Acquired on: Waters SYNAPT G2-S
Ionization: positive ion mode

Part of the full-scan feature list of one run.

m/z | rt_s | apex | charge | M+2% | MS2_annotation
678.919 | 455 | 1.4e5 | - | - |
710.216 | 455 | 1.3e5 | - | - |
709.787 | 455 | 1.3e5 | - | - |
792.072 | 455 | 8.9e4 | 3 | - |
710.359 | 455 | 8.7e4 | 1 | - |
828.085 | 455 | 8.5e4 | - | - |
594.305 | 455 | 8.3e4 | - | - |
679.492 | 455 | 7.6e4 | - | - |
791.904 | 455 | 7.4e4 | 3 | - |
594.431 | 455 | 6.9e4 | - | - |
578.298 | 455 | 6.8e4 | - | - |
827.917 | 455 | 6.3e4 | 3 | - |
678.776 | 455 | 6.0e4 | 1 | - |
828.418 | 455 | 6.0e4 | - | - |
578.424 | 455 | 5.8e4 | - | - |
621.314 | 455 | 5.7e4 | - | - |
709.643 | 455 | 5.4e4 | 1 | - |
594.180 | 455 | 5.2e4 | 2 | - |
594.555 | 455 | 5.2e4 | - | - |
621.440 | 455 | 5.2e4 | - | - |
578.172 | 455 | 4.9e4 | - | - |
578.549 | 455 | 4.1e4 | - | - |
710.502 | 455 | 4.1e4 | - | - |
679.635 | 455 | 4.1e4 | - | - |
621.189 | 455 | 3.6e4 | 2 | - |
621.565 | 455 | 3.3e4 | - | - |
791.737 | 455 | 3.1e4 | - | - |
671.059 | 455 | 3.1e4 | - | - |
770.395 | 455 | 2.9e4 | - | - |
670.915 | 455 | 2.9e4 | - | - |
827.749 | 455 | 2.5e4 | - | - |
578.047 | 455 | 2.5e4 | - | - |
695.067 | 455 | 2.4e4 | - | - |
671.202 | 455 | 2.2e4 | - | - |
594.054 | 455 | 2.2e4 | - | - |
637.307 | 455 | 1.9e4 | - | - |
619.064 | 455 | 1.8e4 | - | - |
695.352 | 455 | 1.7e4 | - | - |
619.316 | 455 | 1.7e4 | - | - |
642.476 | 455 | 1.5e4 | - | - |
587.306 | 455 | 1.5e4 | - | - |
578.800 | 455 | 1.5e4 | - | - |
637.977 | 455 | 1.2e4 | - | - |
670.631 | 455 | 1.2e4 | - | - |
666.330 | 455 | 1.0e4 | - | - |
782.568 | 458 | 1.7e4 | - | - |
619.190 | 458 | 1.6e4 | - | - |
679.556 | 463 | 1.3e4 | - | - |
546.453 | 463 | 1.2e4 | 3 | - |
660.768 | 467 | 1.6e5 | - | - |
660.911 | 467 | 1.5e5 | - | - |
679.349 | 467 | 1.3e5 | - | - |
660.625 | 467 | 1.2e5 | - | - |
661.055 | 467 | 1.0e5 | - | - |
770.729 | 467 | 9.1e4 | - | - |
770.562 | 467 | 6.7e4 | 3 | - |
661.198 | 467 | 6.5e4 | - | - |
771.063 | 467 | 5.5e4 | - | - |
660.482 | 467 | 5.3e4 | 1 | - |
661.341 | 467 | 3.9e4 | - | - |
578.675 | 467 | 2.4e4 | - | - |
694.924 | 467 | 2.1e4 | - | - |
546.620 | 467 | 1.9e4 | 3 | - |
565.600 | 467 | 1.9e4 | - | - |
792.740 | 467 | 1.9e4 | - | - |
771.398 | 467 | 1.7e4 | - | - |
594.806 | 467 | 1.5e4 | - | - |
677.632 | 467 | 1.3e4 | - | - |
658.835 | 467 | 1.2e4 | 2 | - |
566.268 | 467 | 1.2e4 | - | - |
677.776 | 467 | 1.0e4 | - | - |
551.285 | 467 | 1.0e4 | - | - |
792.907 | 467 | 9.5e3 | - | - |
218.076 | 472 | 9.8e3 | - | - |
677.345 | 476 | 1.0e4 | - | - |
646.621 | 476 | 9.5e3 | - | - |
677.489 | 480 | 1.1e4 | - | - |
777.878 | 485 | 3.4e4 | 2 | - |
778.129 | 485 | 2.6e4 | - | - |
688.350 | 485 | 1.2e4 | - | - |
758.966 | 488 | 1.9e5 | - | - |
758.766 | 488 | 1.6e5 | - | - |
759.166 | 488 | 1.6e5 | - | - |
759.366 | 488 | 1.0e5 | - | - |
759.567 | 488 | 5.2e4 | - | - |
793.385 | 488 | 1.1e4 | - | - |
793.374 | 493 | 1.4e4 | - | - |
797.404 | 509 | 1.2e4 | 2 | - |
757.405 | 523 | 1.1e4 | - | - |
570.315 | 535 | 2.8e4 | - | - |
673.359 | 535 | 1.1e4 | - | - |
273.167 | 535 | 9.9e3 | - | - |
750.596 | 544 | 1.3e4 | - | - |
609.308 | 569 | 2.7e4 | - | - |
650.850 | 574 | 1.5e4 | 2 | - |
833.395 | 574 | 1.4e4 | - | - |
799.622 | 583 | 5.5e4 | 1 | - |
770.377 | 583 | 4.3e4 | - | - |
730.177 | 583 | 3.7e4 | - | - |
766.878 | 583 | 2.8e4 | - | - |
783.378 | 583 | 2.5e4 | - | - |
839.752 | 583 | 1.9e4 | - | - |
762.365 | 583 | 1.4e4 | - | - |
793.542 | 583 | 1.3e4 | - | - |
793.391 | 583 | 1.3e4 | - | - |
735.403 | 583 | 1.2e4 | - | - |
729.351 | 583 | 1.2e4 | - | - |
726.361 | 583 | 1.1e4 | - | - |
798.389 | 583 | 1.1e4 | - | - |
808.895 | 587 | 6.5e4 | - | - |
808.744 | 587 | 6.1e4 | - | - |
808.995 | 587 | 4.5e4 | - | - |
763.366 | 587 | 4.3e4 | - | - |
809.095 | 587 | 2.6e4 | - | - |
767.003 | 587 | 2.5e4 | - | - |
835.253 | 587 | 2.3e4 | - | - |
770.186 | 587 | 2.3e4 | - | - |
755.874 | 587 | 2.1e4 | - | - |
803.692 | 587 | 2.1e4 | - | - |
835.097 | 587 | 2.0e4 | - | - |
755.997 | 587 | 2.0e4 | - | - |
835.149 | 587 | 1.7e4 | - | - |
730.304 | 587 | 1.6e4 | - | - |
835.361 | 587 | 1.6e4 | - | - |
730.350 | 587 | 1.3e4 | - | - |
842.004 | 587 | 1.3e4 | - | - |
783.276 | 587 | 1.3e4 | - | - |
785.389 | 587 | 1.2e4 | 1 | - |
845.410 | 587 | 1.2e4 | - | - |
803.395 | 587 | 1.2e4 | - | - |
803.941 | 587 | 1.1e4 | - | - |
756.536 | 587 | 1.1e4 | - | - |
807.384 | 587 | 9.9e3 | - | - |
840.502 | 587 | 9.7e3 | - | - |
845.306 | 592 | 1.2e4 | - | - |
801.955 | 592 | 1.0e4 | - | - |
735.355 | 592 | 9.9e3 | - | - |
763.549 | 596 | 1.7e4 | - | - |
756.358 | 596 | 1.6e4 | - | - |
840.409 | 596 | 1.1e4 | 1 | - |
812.385 | 596 | 9.9e3 | - | - |
746.380 | 600 | 1.9e5 | - | - |
746.464 | 600 | 1.6e5 | - | - |
814.142 | 600 | 1.4e5 | - | - |
814.050 | 600 | 1.3e5 | - | - |
746.548 | 600 | 1.3e5 | - | - |
746.631 | 600 | 1.0e5 | - | - |
769.146 | 600 | 7.4e4 | - | - |
746.715 | 600 | 7.0e4 | - | - |
769.420 | 600 | 5.3e4 | - | - |
705.384 | 600 | 5.2e4 | - | - |
764.801 | 600 | 4.0e4 | - | - |
686.371 | 600 | 3.6e4 | - | - |
686.573 | 600 | 3.6e4 | - | - |
769.510 | 600 | 3.5e4 | - | - |
765.088 | 600 | 2.5e4 | - | - |
765.368 | 600 | 1.6e4 | - | - |
765.227 | 600 | 1.4e4 | - | - |
764.371 | 600 | 1.4e4 | - | - |
803.186 | 600 | 1.3e4 | - | - |
714.556 | 600 | 1.1e4 | - | - |
848.558 | 605 | 3.3e4 | - | - |
848.479 | 605 | 2.8e4 | - | - |
848.950 | 605 | 1.2e4 | - | - |
848.249 | 605 | 1.0e4 | - | - |
835.412 | 609 | 4.0e4 | - | - |
835.520 | 609 | 4.0e4 | - | - |
842.421 | 609 | 9.9e3 | - | - |
842.244 | 618 | 2.1e4 | - | - |
596.296 | 623 | 5.6e4 | - | - |
618.278 | 623 | 2.9e4 | - | - |
814.469 | 623 | 1.2e4 | - | - |
480.275 | 627 | 4.7e5 | 1 | - |
355.261 | 627 | 2.5e4 | - | - |
462.264 | 630 | 3.4e5 | 1 | - |
337.251 | 630 | 5.3e4 | - | - |
520.266 | 630 | 3.4e4 | - | - |
126.022 | 630 | 1.9e4 | - | - |
496.270 | 635 | 2.5e5 | - | - | C26H42NO6S+
478.259 | 635 | 1.3e5 | 1 | - |
536.261 | 635 | 1.1e5 | - | - | C26H43NO7S [M+Na]+
460.249 | 635 | 6.4e4 | 1 | - |
822.428 | 639 | 1.5e4 | - | - |
822.680 | 639 | 1.4e4 | - | - |
464.280 | 648 | 2.2e5 | - | - |
462.265 | 653 | 4.7e6 | 1 | - | C26H40NO4S+
480.275 | 653 | 7.5e5 | 1 | - |
337.252 | 653 | 6.1e5 | - | - |
538.278 | 653 | 5.6e5 | 1 | - |
520.267 | 653 | 1.5e5 | 1 | - |
126.022 | 653 | 2.8e4 | - | - |
560.259 | 657 | 9.3e4 | 1 | - |
673.226 | 657 | 2.2e4 | 1 | - | C25H41N2O19+
542.249 | 661 | 2.1e4 | - | - |
511.300 | 666 | 7.5e4 | - | - |
471.308 | 666 | 2.6e4 | - | - |
453.297 | 666 | 2.2e4 | - | - |
417.279 | 666 | 1.5e4 | - | - |
671.336 | 666 | 1.2e4 | - | - |
489.317 | 669 | 3.1e4 | - | - |
505.332 | 669 | 1.1e4 | - | - |
391.207 | 669 | 1.1e4 | - | - |
355.262 | 674 | 2.8e5 | - | - |
431.275 | 674 | 2.2e5 | - | - |
159.116 | 674 | 1.2e4 | - | - |
429.259 | 678 | 6.5e4 | - | - |
441.149 | 678 | 5.8e4 | - | - |
301.215 | 683 | 3.5e4 | - | - |
473.322 | 683 | 1.6e4 | - | - |
512.334 | 687 | 8.8e4 | - | - |
544.265 | 687 | 4.9e4 | - | - |
437.302 | 687 | 4.2e4 | - | - |
455.313 | 687 | 2.5e4 | - | - |
439.318 | 687 | 1.5e4 | - | - |
389.266 | 687 | 1.2e4 | - | - |
467.313 | 687 | 1.0e4 | - | - |
457.328 | 687 | 9.5e3 | - | - |
240.232 | 691 | 1.0e6 | - | - |
464.281 | 691 | 4.6e5 | 1 | - |
355.262 | 691 | 4.6e5 | - | - |
522.283 | 691 | 8.0e4 | - | - |
425.155 | 691 | 4.4e4 | - | - |
337.251 | 691 | 2.3e4 | - | - |
339.267 | 691 | 1.4e4 | - | - |
244.263 | 696 | 2.5e4 | - | - |
615.350 | 696 | 2.5e4 | 1 | 11 |
495.305 | 696 | 1.5e4 | - | - |
655.342 | 696 | 1.4e4 | 1 | - |
413.304 | 696 | 1.2e4 | - | - |
105.070 | 699 | 5.7e4 | - | - |
839.457 | 708 | 6.6e4 | - | - |
839.657 | 708 | 5.5e4 | - | - |
839.257 | 708 | 5.0e4 | 1 | - |
839.858 | 708 | 4.0e4 | - | - |
840.060 | 708 | 2.3e4 | - | - |
411.288 | 708 | 2.2e4 | - | - |
839.053 | 708 | 2.0e4 | - | - |
370.293 | 708 | 1.9e4 | - | - |
445.292 | 708 | 1.5e4 | - | - |
487.301 | 708 | 1.4e4 | - | - |
429.298 | 708 | 1.3e4 | - | - |
844.055 | 708 | 1.2e4 | - | - |
389.192 | 713 | 4.7e4 | - | - |
475.138 | 713 | 3.3e4 | 1 | 14 |
359.218 | 713 | 1.9e4 | - | - |
395.329 | 713 | 1.7e4 | - | - |
534.315 | 713 | 1.2e4 | - | - |
279.122 | 717 | 2.1e4 | - | - |
221.081 | 717 | 1.6e4 | - | - |
212.970 | 717 | 1.1e4 | - | - |
119.086 | 720 | 4.0e5 | - | - |
337.234 | 720 | 3.3e4 | - | - |
133.065 | 720 | 1.9e4 | - | - |
279.231 | 720 | 1.8e4 | - | - |
516.307 | 720 | 1.8e4 | - | - |
279.092 | 720 | 9.8e3 | 1 | - |
268.263 | 725 | 4.8e5 | - | - |
780.548 | 729 | 5.4e4 | 1 | - |
361.234 | 729 | 5.1e4 | - | - |
385.233 | 729 | 4.1e4 | - | - |
359.257 | 729 | 3.9e4 | - | - |
303.231 | 729 | 1.3e4 | - | - |
397.161 | 729 | 1.3e4 | 1 | - |
327.232 | 729 | 1.3e4 | - | - |
466.296 | 729 | 1.0e4 | - | - |
518.322 | 734 | 9.4e5 | 1 | - |
564.304 | 734 | 5.2e5 | 1 | - |
490.288 | 734 | 4.4e4 | - | - |
463.303 | 734 | 2.1e4 | - | - |
476.278 | 734 | 1.9e4 | - | - |
583.321 | 734 | 1.9e4 | - | - |
613.334 | 734 | 1.8e4 | - | - |
221.081 | 734 | 1.6e4 | - | - |
526.312 | 734 | 1.3e4 | 1 | - |
369.277 | 734 | 1.3e4 | - | - |
540.304 | 738 | 2.0e5 | - | - | C26H48NNaO7P+
341.304 | 738 | 5.8e4 | 1 | - |
623.314 | 738 | 3.2e4 | - | - |
481.230 | 738 | 2.9e4 | - | - |
506.322 | 738 | 2.4e4 | - | - |
514.393 | 738 | 1.7e4 | - | - |
397.308 | 738 | 1.6e4 | - | - |
494.322 | 743 | 5.6e6 | 1 | - |
516.304 | 743 | 7.9e5 | - | - |
457.231 | 743 | 1.1e5 | - | - |
332.330 | 743 | 2.4e4 | - | - |
687.330 | 743 | 1.2e4 | - | - |
361.273 | 747 | 6.7e5 | - | - |
502.290 | 747 | 6.3e5 | - | - |
337.273 | 747 | 2.1e5 | - | - |
524.272 | 747 | 1.6e5 | - | - |
478.291 | 747 | 9.9e4 | 1 | - |
566.317 | 747 | 8.3e4 | 1 | - |
538.347 | 747 | 1.5e4 | - | - |
526.290 | 750 | 1.1e6 | 1 | - | LPE 22:6, C27H44NO7P [M+H]+
590.319 | 750 | 5.3e5 | - | - |
385.272 | 750 | 1.1e5 | 1 | - |
520.339 | 755 | 8.3e6 | 1 | 7 |
544.337 | 755 | 1.0e6 | 1 | - | LPC 20:4, C28H50NO7P [M+H]+
502.327 | 755 | 4.8e5 | 1 | - |
542.319 | 755 | 4.6e5 | 1 | - |
616.460 | 755 | 4.3e5 | 1 | - |
660.486 | 755 | 4.0e5 | - | - |
704.512 | 755 | 2.9e5 | - | - |
104.107 | 755 | 1.7e5 | - | - |
748.538 | 755 | 1.6e5 | - | - |
621.416 | 755 | 6.4e4 | 1 | - |
792.564 | 755 | 6.3e4 | - | - |
284.331 | 755 | 5.3e4 | - | - |
836.591 | 755 | 1.9e4 | - | - |
548.297 | 755 | 1.8e4 | - | - |
549.296 | 755 | 1.1e4 | - | - |
528.408 | 759 | 1.1e6 | 1 | - | C26H58NO9+
484.382 | 759 | 9.3e5 | - | - |
572.434 | 759 | 7.8e5 | 1 | - |
423.330 | 759 | 4.6e5 | - | - |
616.343 | 759 | 3.6e5 | - | - |
467.356 | 759 | 3.4e5 | - | - |
401.286 | 759 | 2.9e5 | - | - |
445.312 | 759 | 2.5e5 | - | - |
357.260 | 759 | 1.9e5 | - | - |
511.382 | 759 | 1.7e5 | - | - |
489.338 | 759 | 1.7e5 | - | - |
533.364 | 759 | 1.4e5 | - | - |
577.390 | 759 | 8.3e4 | - | - |
133.086 | 759 | 8.1e4 | - | - |
555.408 | 759 | 6.8e4 | - | - |
505.311 | 759 | 5.9e4 | - | - |
177.112 | 759 | 4.5e4 | - | - |
461.286 | 759 | 4.0e4 | - | - |
508.337 | 759 | 3.4e4 | 1 | - |
279.231 | 759 | 2.4e4 | - | - |
221.138 | 759 | 1.4e4 | - | - |
184.073 | 764 | 1.8e6 | 1 | 1 |
518.319 | 764 | 6.5e5 | 1 | - |
599.436 | 764 | 1.0e5 | 1 | - |
125.000 | 764 | 4.9e4 | - | - |
313.273 | 764 | 4.7e4 | 1 | - |
327.231 | 764 | 1.5e4 | - | - |
568.335 | 768 | 6.9e5 | 1 | - |
642.358 | 768 | 1.7e5 | - | - |
454.291 | 768 | 5.2e4 | - | - |
529.346 | 768 | 3.6e4 | - | - |
303.231 | 768 | 3.5e4 | - | - |
504.304 | 768 | 2.5e4 | - | - |
436.280 | 768 | 2.3e4 | - | - |
496.339 | 773 | 8.8e6 | 1 | 8 | LPC 16:0, C24H50NO7P [M+H]+
478.327 | 773 | 7.4e5 | 1 | - |
104.107 | 773 | 2.4e5 | 1 | - |
459.246 | 773 | 5.9e4 | 1 | - |
570.280 | 776 | 6.0e5 | 1 | 5 | C28H45NO9P+
339.289 | 776 | 2.1e5 | 1 | - |
592.262 | 776 | 1.3e5 | 1 | - |
552.270 | 776 | 1.1e5 | - | - |
502.289 | 776 | 1.1e5 | - | - |
385.272 | 776 | 6.1e4 | - | - |
542.423 | 776 | 4.5e4 | - | - |
498.399 | 776 | 3.2e4 | - | - |
311.236 | 776 | 2.6e4 | - | - |
465.238 | 776 | 1.9e4 | - | - |
608.236 | 776 | 1.5e4 | - | - |
437.345 | 776 | 1.4e4 | - | - |
398.267 | 776 | 9.4e3 | - | - |
522.354 | 780 | 8.5e6 | 1 | 8 | C26H53NO7P+
544.335 | 780 | 4.8e5 | 1 | - | C26H52NO7P [M+Na]+
504.343 | 780 | 4.6e5 | 1 | - |
572.368 | 780 | 8.3e4 | 1 | - | LPC 22:4, C30H54NO7P [M+H]+
560.309 | 780 | 7.3e4 | 1 | - |
485.262 | 780 | 5.9e4 | - | - |
487.267 | 780 | 4.0e4 | - | - |
510.354 | 785 | 4.7e5 | 1 | 4 |
546.281 | 785 | 3.4e5 | 1 | - | C26H44NO9P [M+H]+
532.335 | 785 | 8.5e4 | 1 | - |
568.262 | 785 | 8.5e4 | 1 | - |
528.270 | 785 | 8.3e4 | 1 | - |
361.273 | 785 | 4.6e4 | 1 | - |
506.322 | 785 | 4.3e4 | 1 | - |
548.307 | 785 | 3.6e4 | - | - |
106.050 | 785 | 3.1e4 | - | - |
441.238 | 785 | 2.8e4 | 1 | - |
492.343 | 785 | 1.5e4 | - | - |
502.325 | 785 | 1.2e4 | - | - |
584.237 | 785 | 1.1e4 | - | - |
374.268 | 785 | 1.1e4 | - | - |
522.280 | 785 | 1.0e4 | - | - |
548.369 | 789 | 4.1e5 | 1 | - |
570.350 | 789 | 7.5e4 | 1 | - |
565.311 | 789 | 6.3e4 | - | - |
530.356 | 789 | 5.7e4 | 1 | - |
732.550 | 789 | 2.3e4 | 1 | - |
526.311 | 789 | 1.4e4 | - | - |
768.550 | 789 | 1.4e4 | 1 | - |
583.322 | 794 | 6.3e4 | 1 | 7 |
623.314 | 794 | 6.2e4 | 1 | 7 |
546.397 | 794 | 3.4e4 | - | - |
494.323 | 794 | 1.6e4 | - | - |
117.070 | 794 | 1.4e4 | - | - |
644.374 | 798 | 3.0e5 | - | - | C29H59NO12P+
536.369 | 798 | 1.0e5 | 1 | - | LPC 19:1, C27H54NO7P [M+H]+
311.236 | 798 | 5.0e4 | 1 | - |
